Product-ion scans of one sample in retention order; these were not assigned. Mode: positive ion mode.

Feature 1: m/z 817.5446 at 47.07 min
peaks = [(179.028, 2), (198.871, 7), (203.068, 6), (219.058, 100), (520.211, 2), (526.213, 13), (576.297, 14), (631.724, 3), (632.373, 14), (688.363, 34), (744.350, 70), (799.640, 3), (800.587, 2), (817.539, 11)]

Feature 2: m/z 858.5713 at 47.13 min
peaks = [(114.044, 3), (124.999, 3), (143.017, 4), (184.073, 100), (207.999, 14), (278.158, 3), (283.019, 15), (525.742, 3), (658.451, 3), (675.528, 5)]

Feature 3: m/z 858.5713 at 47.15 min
peaks = [(283.009, 28), (473.519, 20), (598.611, 29), (602.327, 20), (659.614, 54), (673.732, 100), (771.199, 36), (784.597, 20), (798.498, 28), (799.625, 70), (800.766, 31), (814.672, 19), (839.753, 19), (840.722, 47)]

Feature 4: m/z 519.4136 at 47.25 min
peaks = [(363.269, 13), (407.379, 11), (419.310, 12), (445.448, 5), (459.463, 13), (460.429, 5), (461.510, 13), (463.360, 100), (473.541, 10), (483.554, 12), (500.988, 10), (502.589, 20), (510.262, 4), (510.997, 6)]

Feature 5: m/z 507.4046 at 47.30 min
peaks = [(207.194, 9), (300.341, 5), (327.393, 12), (434.424, 7), (447.495, 12), (448.485, 11), (449.783, 10), (451.404, 5), (461.667, 6), (462.518, 12), (471.577, 9), (488.588, 12), (489.512, 100), (490.552, 19)]

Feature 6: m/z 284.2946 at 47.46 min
peaks = [(136.041, 3), (150.081, 4), (164.150, 4), (171.090, 3), (178.105, 4), (199.162, 3), (213.271, 4), (227.188, 3), (247.248, 4), (248.239, 51), (249.216, 33), (265.298, 4), (266.245, 100), (267.236, 69)]

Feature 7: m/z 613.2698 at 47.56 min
peaks = [(221.153, 2), (239.175, 66), (327.315, 20), (340.020, 35), (594.013, 2), (595.001, 8), (596.212, 100)]

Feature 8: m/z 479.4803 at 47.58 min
peaks = [(109.031, 12), (111.020, 12), (123.034, 9), (125.011, 14), (151.038, 14), (165.085, 8), (193.199, 13), (371.339, 9), (389.377, 100), (405.400, 8), (407.368, 97), (425.378, 37), (443.477, 10), (461.437, 16)]

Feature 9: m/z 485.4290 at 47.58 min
peaks = [(149.060, 17), (171.005, 23), (300.326, 24), (329.172, 53), (330.176, 100), (343.188, 40), (344.191, 93), (345.195, 17)]

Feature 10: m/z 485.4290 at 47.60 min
peaks = [(300.274, 17), (329.177, 18), (330.183, 19), (343.170, 7), (344.179, 17), (345.317, 6), (425.403, 7), (427.433, 7), (429.392, 9), (449.379, 8), (466.440, 37), (467.444, 100), (468.474, 9), (485.434, 91)]

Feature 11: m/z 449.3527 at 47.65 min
peaks = [(85.045, 33), (141.041, 66), (142.087, 55), (148.973, 100), (149.952, 70), (150.982, 46), (166.976, 35), (167.982, 31), (289.105, 33), (290.209, 61), (291.233, 68), (308.204, 74), (309.217, 94), (337.280, 36)]

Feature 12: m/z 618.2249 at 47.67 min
peaks = [(334.339, 12), (463.458, 8), (529.559, 11), (557.644, 13), (559.414, 36), (560.606, 13), (561.497, 10), (564.233, 9), (571.629, 8), (572.686, 8), (582.634, 8), (599.677, 81), (600.637, 100), (601.589, 29)]

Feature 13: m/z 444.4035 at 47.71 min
peaks = [(115.061, 12), (191.140, 4), (192.098, 2), (234.079, 2), (290.306, 4), (311.301, 3), (384.295, 6), (385.328, 3), (388.380, 4), (399.248, 3), (426.438, 18), (427.434, 100), (429.092, 9), (435.701, 3)]

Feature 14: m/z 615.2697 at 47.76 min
peaks = [(239.216, 37), (240.192, 14), (241.295, 10), (340.090, 7), (341.109, 5), (342.075, 20), (596.550, 4), (598.193, 100)]

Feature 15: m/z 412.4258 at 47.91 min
peaks = [(95.101, 3), (217.148, 5), (218.014, 6), (296.320, 3), (300.337, 36), (301.220, 23), (323.286, 4), (342.357, 15), (351.427, 10), (359.434, 5), (370.136, 9), (377.414, 19), (394.392, 100), (395.378, 32)]

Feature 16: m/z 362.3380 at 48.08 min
peaks = [(123.065, 23), (136.987, 22), (151.074, 16), (163.172, 13), (222.260, 24), (263.309, 13), (277.081, 13), (278.310, 19), (288.180, 15), (302.336, 18), (306.320, 15), (343.344, 24), (344.296, 100), (345.281, 66)]

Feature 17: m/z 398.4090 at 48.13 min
peaks = [(142.044, 5), (199.078, 4), (299.217, 20), (309.331, 4), (310.283, 5), (328.401, 12), (338.286, 13), (340.276, 4), (352.412, 5), (354.433, 11), (356.441, 4), (368.436, 6), (380.406, 100), (381.382, 27)]

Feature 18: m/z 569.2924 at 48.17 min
peaks = [(401.107, 20), (457.169, 100), (513.232, 16)]

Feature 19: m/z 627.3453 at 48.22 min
peaks = [(265.242, 12), (314.858, 72), (339.313, 64), (341.314, 52), (342.334, 47), (345.271, 23), (450.889, 10), (481.564, 14), (568.821, 11), (569.589, 32), (585.096, 15), (608.618, 45), (609.564, 100), (610.498, 22)]

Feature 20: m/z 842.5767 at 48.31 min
peaks = [(184.102, 6), (463.308, 12), (546.355, 11), (657.709, 23), (726.570, 9), (741.588, 21), (755.676, 12), (767.701, 15), (768.530, 100), (782.995, 22), (783.731, 7), (784.696, 7), (807.758, 9), (824.600, 35)]

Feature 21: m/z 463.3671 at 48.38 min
peaks = [(95.085, 20), (97.101, 35), (109.101, 29), (111.117, 44), (123.117, 23), (136.972, 48), (137.133, 27), (149.023, 33), (150.026, 19), (165.090, 22), (391.385, 20), (397.379, 15), (445.446, 46), (463.372, 100)]

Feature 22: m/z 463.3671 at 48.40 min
peaks = [(85.040, 22), (99.060, 30), (141.063, 36), (142.036, 32), (156.051, 24), (290.221, 30), (291.182, 32), (304.147, 33), (305.219, 29), (309.161, 22), (323.223, 23), (351.223, 46), (445.421, 100), (446.376, 20)]

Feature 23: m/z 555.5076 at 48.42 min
peaks = [(239.236, 2), (296.332, 5), (298.274, 5), (367.144, 2), (387.115, 29), (443.177, 85), (499.239, 100), (536.539, 2), (537.543, 2)]

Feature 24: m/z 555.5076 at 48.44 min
peaks = [(465.493, 5), (497.554, 3), (499.325, 100), (500.306, 2), (536.755, 5), (537.549, 8), (538.542, 3)]

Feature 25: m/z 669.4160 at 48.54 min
peaks = [(475.393, 24), (545.615, 21), (568.910, 9), (570.362, 26), (571.554, 15), (609.587, 15), (610.934, 9), (611.573, 100), (613.432, 11), (624.605, 8), (633.617, 18), (637.565, 10), (651.684, 65), (652.593, 25)]

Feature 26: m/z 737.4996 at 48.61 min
peaks = [(97.913, 18), (184.074, 100), (218.250, 17), (327.771, 20), (343.781, 19), (349.854, 15), (376.774, 16), (417.663, 17), (512.884, 19), (711.307, 21)]

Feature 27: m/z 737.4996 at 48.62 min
peaks = [(184.025, 64), (435.438, 15), (482.384, 72), (483.451, 80), (596.596, 31), (639.518, 31), (661.743, 18), (677.675, 77), (678.575, 100), (679.597, 48), (693.586, 22), (719.021, 77), (719.724, 94), (720.755, 21)]

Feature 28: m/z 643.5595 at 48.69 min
peaks = [(329.208, 7), (537.550, 6), (541.536, 5), (545.535, 5), (571.604, 7), (583.610, 26), (584.531, 9), (585.496, 17), (587.548, 5), (599.534, 6), (607.638, 8), (625.652, 100), (626.636, 22), (635.045, 8)]

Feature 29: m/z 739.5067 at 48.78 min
peaks = [(210.995, 18), (265.213, 75), (303.241, 35), (321.331, 23), (401.252, 29), (419.365, 18), (457.414, 18), (475.342, 28), (529.504, 17), (603.681, 100), (612.452, 18), (679.510, 97), (680.603, 26), (721.618, 20)]

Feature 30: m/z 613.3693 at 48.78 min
peaks = [(444.181, 5), (445.184, 7), (499.240, 6), (500.243, 55), (501.246, 100), (556.306, 12), (557.309, 44), (613.373, 6)]

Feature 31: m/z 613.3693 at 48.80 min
peaks = [(239.136, 2), (500.286, 7), (501.266, 12), (555.468, 3), (556.376, 36), (557.336, 100), (594.603, 3), (595.544, 3), (596.289, 4)]

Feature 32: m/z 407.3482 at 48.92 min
peaks = [(95.012, 4), (109.048, 6), (111.060, 9), (151.059, 5), (207.262, 4), (239.248, 5), (263.187, 5), (267.228, 7), (295.061, 15), (349.303, 7), (351.360, 6), (388.397, 12), (389.422, 100), (390.439, 12)]

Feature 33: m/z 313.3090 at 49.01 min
peaks = [(95.085, 16), (97.101, 16), (103.075, 39), (109.101, 11), (117.091, 17), (121.101, 11), (135.117, 13), (139.112, 13), (149.133, 13), (153.128, 11), (187.169, 11), (201.185, 12), (229.216, 11), (313.308, 100)]

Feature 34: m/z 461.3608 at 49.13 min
peaks = [(83.053, 5), (85.064, 42), (99.064, 50), (113.055, 13), (141.072, 90), (148.977, 23), (155.074, 81), (166.958, 5), (289.120, 100), (302.077, 4), (303.170, 94), (307.202, 48), (321.238, 40), (443.486, 4)]

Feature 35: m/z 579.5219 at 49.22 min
peaks = [(237.176, 19), (239.174, 30), (240.213, 18), (265.214, 49), (266.216, 50), (294.259, 22), (322.291, 17), (323.327, 22), (419.232, 71), (475.345, 100), (523.353, 40), (560.619, 16), (561.589, 58), (562.589, 24)]

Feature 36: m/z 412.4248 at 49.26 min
peaks = [(217.057, 3), (301.254, 13), (351.784, 4), (366.452, 2), (367.335, 4), (370.335, 3), (393.405, 5), (394.452, 100), (395.362, 13)]

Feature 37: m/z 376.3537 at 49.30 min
peaks = [(135.108, 9), (138.063, 16), (149.106, 12), (206.167, 9), (207.233, 9), (293.076, 22), (302.283, 17), (319.374, 15), (320.318, 20), (330.360, 15), (334.250, 20), (348.136, 10), (358.316, 100), (359.209, 54)]

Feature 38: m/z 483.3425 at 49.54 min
peaks = [(216.078, 15), (225.174, 6), (226.226, 7), (253.256, 40), (254.247, 60), (255.254, 13), (271.320, 14), (272.278, 19), (282.286, 11), (329.192, 17), (343.209, 14), (464.548, 23), (465.483, 100), (466.432, 6)]

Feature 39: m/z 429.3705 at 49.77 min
peaks = [(165.107, 7), (173.091, 18), (201.115, 100), (202.120, 5), (217.202, 3), (219.158, 8), (243.171, 8), (318.950, 9), (321.332, 6), (341.073, 15), (342.071, 3), (358.983, 4), (411.391, 12), (412.462, 4)]

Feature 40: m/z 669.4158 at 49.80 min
peaks = [(251.280, 5), (264.211, 4), (488.652, 7), (489.393, 7), (507.613, 5), (571.491, 7), (593.646, 9), (611.340, 100), (613.478, 5), (623.767, 5), (633.707, 4), (650.593, 4), (651.545, 25), (652.376, 7)]

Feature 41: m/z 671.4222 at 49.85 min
peaks = [(111.983, 8), (146.941, 7), (169.965, 5), (179.090, 6), (181.175, 6), (237.169, 7), (287.154, 5), (391.660, 6), (460.415, 11), (490.702, 7), (583.506, 11), (614.534, 100), (615.546, 18), (654.358, 6)]

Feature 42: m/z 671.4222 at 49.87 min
peaks = [(251.266, 7), (430.304, 6), (559.651, 6), (573.721, 11), (583.657, 20), (610.944, 7), (611.671, 20), (612.500, 82), (613.577, 52), (614.629, 100), (615.695, 55), (652.826, 28), (653.735, 74), (654.683, 22)]

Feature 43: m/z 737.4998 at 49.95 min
peaks = [(126.103, 4), (128.118, 2), (184.073, 100), (185.077, 11), (311.258, 7), (327.174, 4), (549.317, 4), (597.487, 7), (605.377, 9), (639.440, 15), (640.450, 2), (661.439, 7)]

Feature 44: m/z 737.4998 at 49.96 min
peaks = [(183.999, 59), (185.090, 4), (552.682, 2), (639.510, 54), (661.603, 3), (675.698, 3), (677.626, 5), (678.779, 10), (679.494, 100), (680.233, 3), (693.633, 3), (718.742, 6), (719.646, 10), (720.646, 4)]

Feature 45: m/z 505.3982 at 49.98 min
peaks = [(92.060, 53), (109.101, 100), (111.117, 88), (113.880, 49), (121.102, 63), (123.118, 75), (143.917, 48), (150.154, 56), (170.089, 49), (187.876, 50), (237.014, 47), (333.017, 54), (349.981, 55), (485.452, 56)]

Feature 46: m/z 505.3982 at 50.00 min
peaks = [(299.368, 5), (371.216, 4), (417.324, 3), (431.503, 3), (433.486, 17), (447.453, 7), (449.459, 5), (459.518, 7), (469.653, 9), (486.577, 16), (487.488, 100), (488.394, 34), (489.270, 4), (497.092, 10)]

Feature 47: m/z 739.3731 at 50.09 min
peaks = [(132.159, 5), (155.010, 7), (184.073, 100), (185.077, 11), (219.008, 5), (226.997, 5), (473.863, 5), (480.548, 6), (484.359, 6), (549.294, 5), (598.496, 7), (641.441, 14), (712.101, 5), (713.464, 5)]

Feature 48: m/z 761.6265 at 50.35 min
peaks = [(184.007, 100), (185.046, 15), (505.357, 3), (576.616, 5), (620.670, 3), (701.659, 3), (702.632, 5), (703.754, 6), (743.705, 10), (744.962, 2)]

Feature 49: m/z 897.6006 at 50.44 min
peaks = [(339.264, 31), (341.243, 42), (615.626, 42), (637.530, 52), (703.681, 94), (712.709, 97), (776.242, 27), (784.763, 33), (810.656, 29), (837.856, 33), (839.652, 49), (860.765, 28), (879.876, 100), (880.830, 58)]

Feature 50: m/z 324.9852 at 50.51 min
peaks = [(109.091, 4), (123.137, 4), (185.217, 6), (193.117, 5), (251.299, 7), (253.234, 14), (265.252, 12), (267.225, 5), (271.304, 100), (283.356, 5), (289.317, 13), (306.358, 21), (307.286, 65), (308.304, 9)]

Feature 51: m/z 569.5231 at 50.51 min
peaks = [(270.960, 100), (296.332, 59), (312.289, 96), (341.182, 48), (450.437, 39), (457.173, 72), (462.408, 72), (550.544, 50)]

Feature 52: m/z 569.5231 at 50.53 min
peaks = [(296.348, 11), (479.531, 11), (492.789, 6), (497.592, 8), (509.401, 14), (511.565, 16), (513.338, 25), (523.550, 7), (527.495, 5), (533.567, 8), (547.273, 7), (550.620, 38), (551.553, 100), (552.544, 52)]

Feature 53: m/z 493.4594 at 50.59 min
peaks = [(111.068, 4), (125.072, 3), (255.309, 3), (267.204, 2), (295.279, 3), (309.300, 3), (311.311, 3), (323.325, 3), (325.368, 4), (385.435, 6), (403.456, 69), (421.455, 100), (439.440, 28), (475.516, 4)]

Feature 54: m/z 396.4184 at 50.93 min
peaks = [(109.096, 6), (121.074, 7), (144.104, 7), (163.178, 9), (177.197, 8), (242.251, 5), (254.300, 6), (293.355, 7), (296.350, 8), (336.405, 27), (354.427, 100), (361.412, 7), (377.436, 16), (379.445, 25)]

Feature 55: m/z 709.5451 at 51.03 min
peaks = [(184.073, 100), (185.077, 36), (186.078, 29), (187.081, 4)]

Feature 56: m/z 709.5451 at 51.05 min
peaks = [(183.983, 100), (184.982, 37), (185.966, 22), (186.979, 4), (350.240, 4), (351.228, 4), (649.580, 2), (691.586, 4)]

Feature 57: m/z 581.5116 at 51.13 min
peaks = [(437.453, 8), (455.452, 4), (491.529, 15), (509.529, 100), (563.540, 37)]

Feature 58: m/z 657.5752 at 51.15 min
peaks = [(314.353, 8), (437.482, 7), (466.555, 7), (473.574, 5), (475.402, 8), (519.663, 6), (557.745, 7), (599.617, 53), (601.504, 18), (613.788, 11), (621.630, 10), (631.505, 6), (639.566, 100), (640.570, 28)]

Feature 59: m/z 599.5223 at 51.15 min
peaks = [(109.102, 12), (140.920, 7), (162.831, 7), (185.177, 7), (231.811, 10), (239.158, 8), (356.676, 9), (374.188, 7), (480.313, 8), (487.297, 68), (497.521, 13), (543.360, 33), (581.569, 27), (599.531, 100)]

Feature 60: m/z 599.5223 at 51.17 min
peaks = [(313.300, 2), (509.444, 3), (541.426, 2), (543.531, 13), (563.768, 2), (580.784, 9), (581.637, 100), (582.685, 5)]

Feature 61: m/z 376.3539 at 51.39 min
peaks = [(109.057, 9), (123.073, 10), (137.163, 10), (165.175, 9), (179.100, 9), (291.305, 10), (293.300, 19), (302.235, 9), (319.294, 17), (320.321, 15), (348.400, 14), (357.372, 24), (358.415, 100), (359.363, 26)]

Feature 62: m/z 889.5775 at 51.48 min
peaks = [(108.119, 5), (184.073, 19), (260.795, 5), (271.243, 6), (289.253, 19), (341.304, 8), (345.280, 17), (618.769, 6), (629.553, 15), (660.365, 9), (661.355, 7), (690.462, 6), (727.511, 8), (889.568, 100)]

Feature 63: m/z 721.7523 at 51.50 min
peaks = [(100.112, 2), (125.000, 5), (184.073, 100), (185.077, 16), (186.077, 3), (368.389, 7)]

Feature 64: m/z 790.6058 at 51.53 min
peaks = [(184.008, 11), (603.638, 3), (604.675, 5), (605.655, 35), (649.597, 17), (692.625, 3), (730.651, 6), (731.796, 6), (732.658, 100), (772.695, 6)]

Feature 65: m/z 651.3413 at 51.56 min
peaks = [(277.254, 11), (295.261, 100), (322.016, 58), (371.164, 2), (591.625, 3), (595.405, 3), (632.937, 6), (634.235, 87)]

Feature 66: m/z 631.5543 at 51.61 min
peaks = [(163.074, 22), (267.276, 24), (268.301, 20), (271.206, 17), (272.188, 21), (289.194, 26), (290.212, 26), (341.291, 15), (342.269, 15), (345.302, 73), (346.277, 100), (347.276, 22), (556.572, 24), (613.575, 33)]

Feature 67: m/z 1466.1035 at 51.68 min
peaks = [(732.704, 60), (733.690, 100), (734.665, 54), (746.688, 8), (747.681, 14), (748.686, 8), (915.719, 2), (916.738, 6), (917.724, 4), (1407.172, 5)]

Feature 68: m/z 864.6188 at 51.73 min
peaks = [(101.040, 12), (127.046, 11), (139.892, 12), (146.982, 46), (182.866, 11), (184.074, 100), (225.138, 14), (340.223, 11), (436.928, 12), (522.523, 77), (579.135, 13), (653.556, 21), (705.291, 14), (731.867, 11)]

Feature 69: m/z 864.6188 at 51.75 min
peaks = [(522.649, 15), (540.619, 100), (653.730, 11), (679.767, 12), (702.652, 11), (754.769, 5), (782.778, 3), (804.831, 3), (805.718, 5), (806.680, 42), (820.790, 2), (829.859, 3), (846.721, 9), (847.751, 3)]

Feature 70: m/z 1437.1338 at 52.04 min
peaks = [(705.689, 60), (719.753, 4), (732.654, 100), (746.690, 10), (888.728, 2), (915.694, 92)]

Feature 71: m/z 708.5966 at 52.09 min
peaks = [(125.000, 2), (184.073, 100), (185.077, 36), (186.078, 26), (187.081, 4)]

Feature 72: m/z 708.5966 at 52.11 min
peaks = [(183.991, 100), (184.992, 37), (185.995, 23), (187.002, 3), (689.779, 4), (690.659, 5)]

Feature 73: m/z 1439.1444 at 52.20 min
peaks = [(705.704, 47), (706.677, 70), (707.669, 25), (719.635, 4), (720.742, 4), (732.602, 73), (733.625, 100), (734.636, 34), (746.640, 7), (747.705, 10), (915.672, 57), (916.717, 92), (917.691, 39), (1380.130, 3)]

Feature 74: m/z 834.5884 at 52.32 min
peaks = [(184.001, 100), (185.006, 22), (186.010, 7), (207.952, 8), (309.318, 4), (627.609, 8), (649.611, 32), (736.663, 2), (747.614, 15), (816.771, 2)]

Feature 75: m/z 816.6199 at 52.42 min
peaks = [(183.978, 23), (629.573, 11), (630.654, 14), (631.618, 100), (633.660, 5), (675.665, 3), (718.651, 8), (739.389, 4), (756.690, 8), (757.574, 43), (758.676, 38), (798.141, 4), (798.816, 13), (799.640, 13)]

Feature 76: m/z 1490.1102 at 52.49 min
peaks = [(732.589, 92), (746.617, 13), (758.621, 100), (772.625, 14), (915.747, 6), (941.775, 5), (1431.153, 6)]

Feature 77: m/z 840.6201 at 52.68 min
peaks = [(377.274, 4), (523.299, 7), (579.414, 18), (589.439, 4), (635.440, 12), (653.726, 14), (654.738, 21), (655.702, 100), (699.642, 10), (780.811, 5), (782.689, 70), (785.608, 10), (822.788, 12), (823.829, 4)]

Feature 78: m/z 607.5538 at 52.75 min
peaks = [(135.058, 12), (137.063, 9), (151.084, 11), (247.209, 23), (248.239, 19), (265.253, 98), (266.261, 100), (267.265, 50), (268.275, 32), (321.318, 22), (322.336, 27), (323.334, 11), (532.613, 23), (533.683, 9)]

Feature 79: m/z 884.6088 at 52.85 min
peaks = [(476.386, 6), (478.533, 7), (502.469, 29), (503.417, 8), (504.538, 11), (605.608, 6), (628.512, 26), (630.491, 8), (824.116, 6), (824.717, 100), (825.504, 10), (849.885, 11), (866.833, 18), (867.799, 10)]

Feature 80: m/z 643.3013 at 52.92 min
peaks = [(153.146, 2), (267.248, 51), (268.253, 22), (269.250, 14), (340.114, 9), (341.370, 11), (342.135, 24), (624.622, 9), (626.206, 100)]

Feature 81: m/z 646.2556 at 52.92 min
peaks = [(173.112, 13), (421.492, 12), (489.194, 9), (513.705, 13), (573.273, 10), (585.396, 14), (587.715, 12), (589.530, 36), (590.563, 20), (611.543, 16), (614.609, 13), (627.842, 48), (628.780, 100), (629.542, 15)]

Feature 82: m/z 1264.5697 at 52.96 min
peaks = [(810.973, 74), (872.279, 60), (1019.044, 90), (1046.558, 63), (1055.942, 76), (1086.694, 70), (1186.051, 82), (1192.096, 75), (1203.388, 92), (1204.150, 100), (1205.463, 89), (1232.998, 62), (1246.092, 65), (1247.548, 76)]

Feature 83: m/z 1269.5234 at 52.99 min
peaks = [(538.616, 29), (641.586, 23), (677.685, 18), (732.853, 18), (758.658, 63), (759.523, 100), (760.900, 37), (780.739, 36), (781.691, 28), (804.670, 21), (1127.080, 24), (1184.937, 31), (1210.873, 30), (1233.695, 31)]

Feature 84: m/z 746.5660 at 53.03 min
peaks = [(184.023, 100), (364.378, 2), (604.596, 3), (605.631, 4), (622.623, 6), (702.583, 16), (703.581, 14)]

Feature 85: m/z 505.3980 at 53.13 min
peaks = [(193.128, 2), (429.336, 2), (431.480, 3), (433.488, 18), (445.434, 12), (446.486, 7), (447.481, 7), (449.434, 9), (451.478, 15), (469.412, 23), (476.758, 2), (477.507, 2), (487.514, 100), (488.542, 45)]

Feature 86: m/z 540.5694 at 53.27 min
peaks = [(284.333, 10), (504.683, 8), (505.695, 2), (521.706, 3), (522.703, 100), (523.678, 23)]

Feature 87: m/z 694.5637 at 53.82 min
peaks = [(184.073, 100), (185.077, 26), (186.078, 12)]

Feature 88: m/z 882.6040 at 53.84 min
peaks = [(184.073, 44), (227.200, 13), (255.232, 100), (256.236, 64), (257.239, 15), (283.263, 97), (284.267, 69), (285.268, 20), (311.295, 10), (312.299, 11), (465.238, 11), (502.327, 8), (511.221, 17), (795.489, 31)]

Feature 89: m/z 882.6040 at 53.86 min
peaks = [(255.280, 66), (256.307, 34), (283.260, 54), (284.253, 50), (478.486, 17), (502.459, 32), (504.497, 23), (540.746, 44), (541.690, 27), (626.461, 20), (795.565, 100), (822.659, 85), (823.725, 40), (864.845, 40)]

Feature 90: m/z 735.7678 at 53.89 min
peaks = [(184.073, 100), (185.077, 16), (186.077, 4), (338.836, 2), (368.388, 53), (424.801, 2), (529.703, 2), (587.954, 2), (692.769, 2)]

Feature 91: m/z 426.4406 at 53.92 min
peaks = [(170.076, 30), (174.153, 3), (198.208, 5), (254.257, 4), (268.315, 6), (296.300, 54), (300.325, 4), (338.403, 5), (352.387, 5), (354.376, 3), (366.407, 3), (408.434, 100), (409.419, 23)]

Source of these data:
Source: Homo sapiens
MS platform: LTQ Orbitrap Velos
Study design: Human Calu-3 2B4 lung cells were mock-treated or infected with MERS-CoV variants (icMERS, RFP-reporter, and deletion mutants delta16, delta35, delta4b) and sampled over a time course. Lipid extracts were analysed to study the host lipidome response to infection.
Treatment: MERS-CoV expressing RFP infection
Method: lipidomics, positive mode
Material: Calu-3 2B4 cells
Time: 18 hours
Data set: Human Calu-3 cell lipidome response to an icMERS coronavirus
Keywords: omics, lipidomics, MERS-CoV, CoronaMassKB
